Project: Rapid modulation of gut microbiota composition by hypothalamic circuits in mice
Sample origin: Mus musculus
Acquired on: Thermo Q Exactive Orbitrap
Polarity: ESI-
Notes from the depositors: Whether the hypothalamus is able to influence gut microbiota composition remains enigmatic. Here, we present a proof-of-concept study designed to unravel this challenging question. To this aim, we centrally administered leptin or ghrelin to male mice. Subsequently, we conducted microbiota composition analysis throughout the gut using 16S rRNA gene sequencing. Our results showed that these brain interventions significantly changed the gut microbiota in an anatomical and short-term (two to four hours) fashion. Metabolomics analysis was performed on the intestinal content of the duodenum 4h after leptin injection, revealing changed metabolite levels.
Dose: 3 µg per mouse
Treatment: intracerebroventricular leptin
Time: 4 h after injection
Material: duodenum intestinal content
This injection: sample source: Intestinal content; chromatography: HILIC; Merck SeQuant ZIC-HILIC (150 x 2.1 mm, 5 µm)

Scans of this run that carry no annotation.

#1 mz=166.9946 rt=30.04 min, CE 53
68.996 999; 91.991 261; 108.348 154; 67.622 135; 82.384 120

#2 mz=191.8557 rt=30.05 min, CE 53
61.988 999; 145.865 275; 91.990 257; 163.874 245; 92.999 228; 119.843 215; 122.974 192; 78.079 191

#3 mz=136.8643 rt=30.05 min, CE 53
136.864 999; 115.238 440; 119.947 426; 86.688 415; 79.958 414; 115.229 372; 52.791 302; 54.350 302

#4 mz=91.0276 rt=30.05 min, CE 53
80.223 999; 87.298 984; 59.895 961; 52.056 880

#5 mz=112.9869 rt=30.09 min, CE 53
68.996 999; 112.987 39

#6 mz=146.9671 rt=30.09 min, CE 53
61.988 999

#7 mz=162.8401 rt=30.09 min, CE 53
61.988 999; 162.840 561; 116.938 27; 60.946 24

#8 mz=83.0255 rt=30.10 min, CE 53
83.026 999; 61.728 62; 51.822 59

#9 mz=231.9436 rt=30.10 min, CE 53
61.988 999; 99.927 183; 183.110 64; 113.912 59; 102.027 57; 59.980 43

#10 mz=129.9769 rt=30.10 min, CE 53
61.988 999; 91.992 102; 122.803 87; 88.642 75; 65.609 66; 55.562 63; 57.440 61

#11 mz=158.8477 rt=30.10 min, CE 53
81.454 999; 78.994 904; 63.922 825

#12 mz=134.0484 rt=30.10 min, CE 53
134.049 999; 93.302 297; 102.846 278; 58.131 248

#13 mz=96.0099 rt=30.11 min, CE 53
68.014 999; 50.003 441; 96.010 253; 62.958 125; 68.973 124

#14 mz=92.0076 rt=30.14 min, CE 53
79.025 999; 66.068 932

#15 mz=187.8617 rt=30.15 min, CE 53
61.988 999; 141.869 536; 159.880 437; 187.862 90

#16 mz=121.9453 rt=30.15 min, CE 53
61.988 999; 114.754 24; 79.579 22; 95.445 21; 67.477 20

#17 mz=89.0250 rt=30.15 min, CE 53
89.025 999; 84.514 133; 58.036 110; 78.257 107

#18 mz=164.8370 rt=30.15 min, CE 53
164.837 999; 61.988 507; 91.992 413; 151.160 219; 103.053 205; 62.023 191

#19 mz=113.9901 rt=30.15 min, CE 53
68.996 999; 69.999 967; 102.151 351; 58.859 336; 96.981 322

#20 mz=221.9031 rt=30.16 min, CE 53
91.991 999; 99.927 967; 148.966 874; 158.466 780; 93.235 727; 57.575 727; 62.298 707; 50.711 693; 82.488 688; 69.867 658

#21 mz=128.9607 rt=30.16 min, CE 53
84.944 999; 91.992 130; 78.545 93; 63.359 89; 78.953 83; 51.436 75; 55.115 69; 52.309 68; 60.627 64

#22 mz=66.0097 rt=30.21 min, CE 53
66.010 999; 58.036 14; 58.901 13; 61.787 13

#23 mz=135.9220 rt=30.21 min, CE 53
61.988 999; 91.990 152; 62.911 54; 59.927 41

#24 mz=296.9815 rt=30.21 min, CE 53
68.996 999; 79.958 156; 119.052 145; 91.993 127; 112.988 117; 183.014 113; 87.906 84

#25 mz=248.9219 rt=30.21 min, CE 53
99.927 999; 91.989 697; 91.994 379; 61.988 334

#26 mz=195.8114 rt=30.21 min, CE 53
160.843 999; 61.988 600; 91.991 584; 124.865 260; 161.047 257

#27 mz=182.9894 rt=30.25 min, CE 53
68.996 999; 112.987 272

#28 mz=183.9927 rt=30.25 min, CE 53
68.996 999; 69.999 444; 113.990 235; 112.987 87; 50.017 19

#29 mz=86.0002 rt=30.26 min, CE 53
86.000 999; 53.995 49; 55.689 35

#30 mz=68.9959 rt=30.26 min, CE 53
56.090 999

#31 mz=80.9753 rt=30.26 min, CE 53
58.008 999; 67.070 961; 72.002 931; 60.030 913; 50.935 852; 55.967 838

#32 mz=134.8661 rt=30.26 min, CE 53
134.867 999; 92.026 428; 65.014 172; 91.992 160; 66.010 118

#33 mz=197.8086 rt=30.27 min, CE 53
61.988 999; 162.841 354; 91.989 301; 68.996 254; 160.844 223; 91.993 205

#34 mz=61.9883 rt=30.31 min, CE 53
61.988 999

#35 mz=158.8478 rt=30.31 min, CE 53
91.992 999; 64.726 919; 147.549 838; 151.266 799

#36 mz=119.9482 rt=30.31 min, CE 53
61.988 999; 119.949 13

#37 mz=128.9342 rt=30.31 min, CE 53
84.944 999; 91.991 174; 56.583 140; 116.376 114

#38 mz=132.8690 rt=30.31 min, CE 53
68.996 999; 132.869 466; 115.005 178; 112.987 134; 71.014 104; 72.993 50; 96.001 49; 82.940 43

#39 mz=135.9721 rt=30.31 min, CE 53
61.988 999; 135.973 173; 91.989 69; 70.477 61; 81.798 58; 121.488 54; 70.293 50; 51.613 47

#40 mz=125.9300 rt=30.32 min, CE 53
125.930 999; 91.991 539; 63.150 196; 62.530 193; 57.258 190; 53.714 179

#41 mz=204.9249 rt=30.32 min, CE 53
61.988 999; 146.526 96; 68.052 94; 75.411 86; 82.120 86; 77.753 84; 63.356 82; 82.580 80; 52.548 78

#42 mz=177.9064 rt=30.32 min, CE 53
61.988 999; 91.992 193; 57.800 177; 102.741 167; 147.844 165; 67.465 154; 58.225 135

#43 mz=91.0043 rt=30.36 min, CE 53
76.964 999; 57.106 823

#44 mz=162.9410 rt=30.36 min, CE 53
61.988 999; 78.344 32; 90.624 28; 50.746 27; 64.192 27; 64.436 26; 55.814 26

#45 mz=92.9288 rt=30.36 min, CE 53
92.929 999; 65.015 624; 65.999 334; 64.007 282; 81.047 196; 58.999 183

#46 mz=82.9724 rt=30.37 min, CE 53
75.453 999

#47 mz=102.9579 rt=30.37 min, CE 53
61.988 999; 75.432 616; 74.785 615; 78.592 571; 53.355 539; 63.349 537

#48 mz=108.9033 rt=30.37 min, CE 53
91.993 999; 69.492 754; 92.234 690; 82.030 671; 52.570 617; 56.450 611; 91.721 609; 58.048 573

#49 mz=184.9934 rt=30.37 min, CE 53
68.996 999; 114.991 235; 91.994 224; 91.988 219

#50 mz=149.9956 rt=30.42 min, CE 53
149.996 999; 106.006 356; 85.974 137; 71.029 114

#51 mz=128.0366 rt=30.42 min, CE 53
128.037 999; 104.978 257; 64.888 213; 68.027 201

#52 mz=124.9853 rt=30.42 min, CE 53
61.988 999; 96.961 327; 91.992 85; 79.958 42; 96.855 37

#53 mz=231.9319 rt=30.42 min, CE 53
61.988 999; 99.927 198; 91.992 159; 120.679 79; 70.275 68; 157.458 68; 70.345 64; 61.216 63; 73.808 58

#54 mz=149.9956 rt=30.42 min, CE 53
91.992 999; 92.929 933; 91.339 543; 94.158 538; 61.374 530; 66.199 512; 86.728 502; 141.659 477; 50.408 473; 63.603 462; 59.349 447

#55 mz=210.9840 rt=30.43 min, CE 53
68.996 999; 68.793 486; 193.156 482; 194.339 471; 135.593 447; 73.720 432

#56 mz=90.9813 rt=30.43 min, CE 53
84.012 999; 73.122 912; 75.687 876; 60.704 819; 56.242 760

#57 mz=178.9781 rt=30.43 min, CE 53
84.991 999; 64.740 306; 63.218 278; 60.465 262

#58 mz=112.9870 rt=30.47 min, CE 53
68.996 999; 112.987 34

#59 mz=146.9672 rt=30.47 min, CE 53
61.988 999

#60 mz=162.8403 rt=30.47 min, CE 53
61.988 999; 162.841 498; 91.993 36; 136.007 33; 105.062 29; 50.022 21

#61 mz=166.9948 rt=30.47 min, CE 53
68.996 999; 50.480 140; 77.877 135; 62.275 130; 53.504 127

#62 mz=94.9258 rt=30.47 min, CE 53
94.926 999; 90.321 535; 54.828 412; 53.828 412

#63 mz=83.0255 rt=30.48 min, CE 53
83.026 999; 73.914 75; 69.005 70; 55.642 70; 57.487 65; 50.227 59
